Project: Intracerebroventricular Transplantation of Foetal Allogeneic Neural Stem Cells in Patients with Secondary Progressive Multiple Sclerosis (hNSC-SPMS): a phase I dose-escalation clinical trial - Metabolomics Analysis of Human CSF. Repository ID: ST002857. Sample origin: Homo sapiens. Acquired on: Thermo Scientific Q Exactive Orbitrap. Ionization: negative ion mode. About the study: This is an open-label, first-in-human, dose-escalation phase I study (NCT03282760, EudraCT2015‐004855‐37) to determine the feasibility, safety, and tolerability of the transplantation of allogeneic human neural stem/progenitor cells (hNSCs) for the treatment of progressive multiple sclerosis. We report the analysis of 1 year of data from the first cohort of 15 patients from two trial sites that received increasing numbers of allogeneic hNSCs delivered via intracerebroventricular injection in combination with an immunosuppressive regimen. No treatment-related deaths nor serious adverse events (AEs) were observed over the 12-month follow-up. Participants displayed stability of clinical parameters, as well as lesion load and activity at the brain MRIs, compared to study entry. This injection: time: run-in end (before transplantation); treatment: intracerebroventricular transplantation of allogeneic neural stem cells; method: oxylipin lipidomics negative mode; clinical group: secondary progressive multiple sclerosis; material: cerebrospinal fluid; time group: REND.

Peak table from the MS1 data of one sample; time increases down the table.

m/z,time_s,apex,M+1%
242.0387,317,1.4e5,-
659.0270,317,1.3e5,-
282.9946,317,1.1e5,-
133.0678,317,9.8e4,-
146.9224,317,6.8e4,-
284.0851,318,1.5e5,-
157.0860,318,9.0e4,-
101.9324,318,5.2e4,-
227.0287,318,2.8e5,-
137.0440,318,2.0e5,-
239.6701,318,1.8e5,-
223.6764,318,1.6e5,-
599.1140,318,1.5e5,-
164.8179,318,1.5e5,-
240.6644,318,1.3e5,-
656.1600,318,9.8e4,-
130.0399,318,9.1e4,-
582.6030,318,8.3e4,-
312.4970,318,3.3e5,-
553.1097,318,2.4e5,52
391.0194,318,2.4e5,-
165.2610,318,1.9e5,-
643.1409,318,1.6e5,-
117.9274,318,1.2e5,-
158.9776,318,8.2e4,-
312.5063,319,1.8e5,-
156.9799,319,6.4e4,-
511.0619,319,5.7e4,-
567.0886,319,2.5e5,55
449.3117,319,1.4e5,-
495.0491,319,1.2e5,-
436.0826,319,9.6e4,-
577.0681,319,9.4e4,-
377.0036,319,9.1e4,-
213.1491,319,5.8e4,-
304.9646,319,5.0e4,-
137.0263,320,3.2e5,-
607.4698,320,8.1e4,-
575.0701,320,7.2e4,-
419.0511,320,7.0e4,-
148.8201,320,3.9e4,-
113.0707,320,1.5e5,-
171.0191,320,2.5e4,-
655.1596,320,1.6e5,-
595.1009,320,1.3e5,48
451.0235,320,7.8e4,-
299.2588,320,5.4e4,-
298.1562,320,3.7e4,-
164.8946,320,3.0e4,-
197.0928,320,2.6e4,-
192.9281,320,2.5e4,-
300.0254,321,3.2e5,-
301.0232,321,2.8e5,-
433.0111,321,1.3e5,30
649.0894,321,7.7e4,-
650.0907,321,5.4e4,-
608.4729,321,4.5e4,-
152.0706,321,2.8e4,-
216.1237,321,2.6e4,-
150.0663,321,7.9e4,-
137.0709,321,5.5e4,-
559.0572,321,3.5e4,-
302.0227,321,2.9e4,-
134.0348,321,2.9e4,-
125.0708,321,2.6e4,-
171.0266,321,5.9e4,-
143.0451,321,5.0e4,-
138.0549,321,3.5e4,-
222.1242,321,2.2e4,-
433.0298,322,4.0e4,-
558.0598,322,3.0e4,-
431.0328,322,2.3e5,-
557.0593,322,4.8e4,-
126.0548,322,4.7e4,-
141.0658,323,3.2e4,-
643.1415,323,5.4e4,45
509.0644,323,2.6e5,42
391.0196,323,1.8e5,21
589.0868,323,1.6e5,55
531.0465,323,1.4e5,38
553.1095,323,1.1e5,44
433.0665,323,7.3e4,40
467.0523,323,6.6e4,-
535.0984,323,5.2e4,40
437.0250,323,4.6e4,-
616.1043,323,3.1e4,-
361.0269,323,2.5e4,-
304.9645,323,2.4e4,-
667.0483,324,2.7e5,54
418.9584,324,1.8e5,34
713.0534,324,1.1e5,48
759.0437,324,8.8e4,66
662.0561,324,4.5e4,67
735.0356,324,4.2e4,66
576.9966,324,3.8e4,54
318.9802,324,3.8e4,-
661.0257,324,3.7e4,35
527.0206,324,3.6e4,-
689.0310,324,3.4e4,37
703.0250,324,3.2e4,-
525.0793,324,3.2e4,-
683.0923,324,2.4e4,-
689.0929,324,9.7e4,52
453.1627,324,4.2e4,-
121.0283,324,4.6e4,-
703.1082,324,2.1e4,-
489.2779,325,3.4e4,38
659.0818,325,2.6e4,60
439.2833,325,5.9e4,-
165.0659,325,2.2e4,-
433.0113,326,1.7e5,30
649.0892,326,1.5e5,53
451.0229,326,1.1e5,36
271.2281,326,1.1e5,16
505.0513,326,5.2e4,41
591.0498,326,4.4e4,60
773.0955,326,4.1e4,62
569.0674,326,3.0e4,-
676.1090,326,2.0e4,-
595.1019,327,2.2e5,55
493.0698,327,1.0e5,40
659.4017,327,3.5e4,-
369.3011,327,2.9e4,-
537.1142,327,2.7e4,-
573.0902,327,3.5e4,51
227.2013,328,1.2e5,17
295.1894,328,5.3e4,-
222.6780,328,5.3e4,-
238.6711,328,4.6e4,-
490.9972,329,2.0e5,42
739.0880,329,1.5e5,61
717.1057,329,1.3e5,58
649.0354,329,1.0e5,58
734.0962,329,7.6e4,74
761.1328,329,5.0e4,-
641.1073,329,4.6e4,-
307.0472,329,4.0e4,-
222.6836,329,3.9e4,-
653.0865,329,3.1e4,47
238.6774,329,3.0e4,-
748.1478,329,3.0e4,58
785.0928,329,2.8e4,62
669.3034,329,2.1e4,-
721.1291,329,1.6e5,65
233.0281,329,4.3e4,-
159.0085,329,3.6e4,-
755.1333,329,3.5e4,-
763.1312,329,2.6e4,54
597.0804,330,4.0e4,58
568.3625,330,3.9e4,20
433.3324,330,3.1e4,-
685.4179,330,2.8e4,50
692.4319,330,2.2e4,-
269.0341,330,2.1e4,-
112.9843,331,2.9e5,-
323.2206,331,8.1e4,23
327.2332,331,5.9e4,-
733.0659,331,4.9e4,42
659.0273,331,1.1e5,61
731.0672,331,8.6e4,-
256.2363,331,7.3e4,-
585.5104,331,6.1e4,41
691.4278,331,4.8e4,-
299.2591,331,4.7e4,-
474.1923,331,4.2e4,-
643.0863,331,3.9e4,51
613.5417,331,3.8e4,35
429.1952,331,2.3e4,-
351.2519,332,4.8e4,-
180.9723,332,4.2e4,-
443.3016,332,2.1e4,-
115.9194,332,2.2e5,-
297.2437,332,8.1e4,22
374.0633,332,6.4e4,-
655.0685,332,6.1e4,62
432.0328,332,5.5e4,-
433.0301,332,3.8e4,-
717.4441,332,3.5e4,48
583.0286,332,3.2e4,-
352.2859,332,2.7e4,-
613.0761,332,2.6e5,48
497.0931,332,1.3e5,39
649.0545,332,5.7e4,59
659.0827,332,3.0e4,52
301.0233,333,3.1e5,-
302.0222,333,4.3e4,-
505.1452,333,2.2e4,-
785.0929,333,1.1e5,59
490.9965,334,3.0e5,44
557.0598,334,2.2e5,51
739.0878,334,1.9e5,62
722.1304,334,8.2e4,-
723.1278,334,8.2e4,72
611.1152,334,7.5e4,42
649.0352,334,7.2e4,56
447.0823,334,6.2e4,28
755.1334,334,6.1e4,-
641.1078,334,4.3e4,60
163.0606,334,3.8e4,-
760.1170,334,3.8e4,-
627.0559,334,3.7e4,54
561.0547,334,3.4e4,36
775.1845,334,3.3e4,80
584.0786,334,2.8e4,-
388.0978,334,2.8e4,-
740.1220,334,2.8e4,71
565.0157,334,2.8e4,-
654.0898,334,2.7e4,-
589.0707,334,2.5e4,-
761.1329,334,2.9e5,67
734.0964,334,1.2e5,75
240.0637,334,1.0e5,-
457.3174,334,5.6e4,33
775.1474,334,4.7e4,74
759.1147,334,4.3e4,-
525.0790,334,2.9e4,-
747.1204,334,2.3e4,-
473.3060,335,7.0e4,34
657.0471,335,9.3e4,63
185.0812,335,2.1e4,-
470.1980,335,6.8e4,-
474.1919,335,5.3e4,-
242.1760,335,5.1e4,-
668.5366,335,3.2e4,-
659.5472,335,3.1e4,50
538.1851,335,2.6e4,-
469.1613,335,2.2e4,-
537.1141,336,3.1e5,45
473.2822,336,2.1e5,30
509.0102,336,1.2e5,36
256.2362,336,1.1e5,-
573.0905,336,9.5e4,-
407.2652,336,9.3e4,-
429.1952,336,8.1e4,-
451.0588,336,7.4e4,-
511.2339,336,7.2e4,-
421.0302,336,7.0e4,36
627.1466,336,7.0e4,49
583.1191,336,6.6e4,51
575.0883,336,6.5e4,38
515.0516,336,6.4e4,-
185.1176,336,5.4e4,-
519.1034,336,4.6e4,-
377.0210,336,4.1e4,-
418.9595,336,4.1e4,40
199.1333,336,3.8e4,-
257.1757,336,3.6e4,-
227.1651,336,3.2e4,-
729.0866,336,3.1e4,59
565.1093,336,3.1e4,-
506.1504,336,3.1e4,-
600.1097,336,2.5e4,-
215.0922,336,2.4e4,-
285.2073,336,2.1e4,-
375.0245,336,2.5e5,-
269.2123,336,1.3e5,19
725.0870,336,6.5e4,69
574.0914,336,6.1e4,-
475.1601,336,5.0e4,-
101.9324,336,4.0e4,-
505.1499,336,3.9e4,-
504.1508,336,3.6e4,-
348.9907,336,2.4e4,-
112.9843,336,2.9e5,-
139.0059,337,1.1e5,-
253.2171,337,2.9e5,-
159.9746,337,1.2e5,-
339.0024,337,3.3e5,-
120.8255,337,3.1e5,-
115.4047,337,3.0e5,-
460.8449,337,2.3e5,-
633.0570,337,2.1e5,-
375.0594,337,1.6e5,-
283.9944,337,1.6e5,-
640.1269,337,1.5e5,-
643.0850,337,1.4e5,-
120.9595,337,1.4e5,-
323.2206,337,1.3e5,-
120.9417,337,1.2e5,-
355.0350,337,1.2e5,-
312.1721,337,1.1e5,-
653.0888,337,1.1e5,-
103.0387,337,1.1e5,-
241.2171,337,9.5e4,-
565.1645,338,3.3e5,50
431.1229,338,2.6e5,-
549.1303,338,2.5e5,-
537.1334,338,2.4e5,52
529.1037,338,2.3e5,-
525.1115,338,2.3e5,-
461.3973,338,2.2e5,-
393.0706,338,2.0e5,-
208.9756,338,1.8e5,-
639.1273,338,1.6e5,-
338.9865,338,1.5e5,-
530.1353,338,1.1e5,-
419.0519,338,1.0e5,-
226.9865,338,7.7e4,-
526.1074,338,1.0e5,-
579.1803,338,1.0e5,-
555.0970,338,8.2e4,-
419.0680,338,1.8e5,-
550.1311,339,1.2e5,-
449.0447,339,1.8e5,-
495.0487,339,9.6e4,-
525.0780,339,9.5e4,-
103.0386,339,5.9e4,-
505.9230,339,3.0e5,46
112.9842,339,2.0e5,-
537.0775,339,7.6e4,-
195.0144,339,5.8e4,-
460.0947,340,2.3e5,-
505.9428,340,1.8e5,-
725.0869,340,2.3e5,62
509.0099,340,1.5e5,-
707.0758,341,2.8e5,62
717.1060,341,1.4e5,45
734.0958,341,1.0e5,-
223.3753,341,7.6e4,-
511.0084,341,7.4e4,-
361.0806,341,6.8e4,-
391.0912,341,6.0e4,-
118.9613,341,3.4e4,-
162.8926,341,2.7e4,-
300.0434,341,3.1e5,-
315.0575,341,3.1e5,-
359.0840,341,3.0e5,-
699.1866,341,2.8e5,68
285.0650,341,2.8e5,-
581.0490,341,2.4e5,37
136.0467,341,2.2e5,-
672.1478,341,2.0e5,57
167.0192,341,1.7e5,-
211.0458,341,1.5e5,-
137.0439,341,1.5e5,-
210.0660,341,1.4e5,-
499.3647,341,1.4e5,-
326.1871,341,1.2e5,-
583.0275,341,1.1e5,-
301.0413,341,1.1e5,-
241.0388,341,1.1e5,-
133.0678,341,1.0e5,-
169.0336,341,9.8e4,-
735.0964,341,8.1e4,-
243.0532,341,8.1e4,-
150.9878,341,7.4e4,-
761.1304,341,7.3e4,-
301.0057,341,7.3e4,-
491.3592,341,6.5e4,-
227.0218,341,6.0e4,-
422.1906,341,5.6e4,-
283.0861,341,5.6e4,-
117.9273,341,5.5e4,-
340.2034,341,5.5e4,-
713.2011,341,4.9e4,-
449.0622,341,4.6e4,-
418.9605,341,3.9e4,-
751.0757,341,3.5e4,-
225.0072,341,1.5e5,-
490.9978,341,8.2e4,-
781.0957,342,2.6e4,-
746.1185,343,9.2e4,-
239.4447,343,4.3e4,-
242.0605,343,3.3e4,-
314.6598,343,3.3e4,-
159.8929,343,2.6e4,-
752.0766,343,2.2e4,-
523.0617,343,3.1e4,-
148.8180,343,2.3e4,-
157.0861,343,2.2e4,-
313.4965,343,2.1e4,-
379.2687,343,3.9e4,-
238.6724,343,3.0e4,-
411.1582,343,2.9e4,-
580.0704,343,2.4e4,-
160.8917,343,2.1e4,-
521.1371,344,2.0e5,36
613.0759,344,1.5e5,51
785.0543,344,1.3e5,66
749.0780,344,5.2e4,76
222.6792,344,3.1e4,-
544.1535,344,2.1e4,-
739.1030,344,2.1e4,-
207.0771,344,2.0e4,-
795.1478,344,2.0e5,67
432.0321,344,4.4e4,-
433.0295,344,3.3e4,-
659.0271,344,2.3e5,57
657.0683,344,3.3e4,-
241.1192,344,2.9e4,-
669.1210,345,1.2e5,-
153.1023,345,3.3e4,-
449.3121,345,2.9e4,-
212.1287,345,2.1e4,-
216.1236,345,2.1e4,-
197.0925,345,2.1e4,-
589.0701,346,1.4e5,47
597.0802,346,1.2e5,-
599.0793,346,4.4e4,-
669.4595,346,3.7e4,-
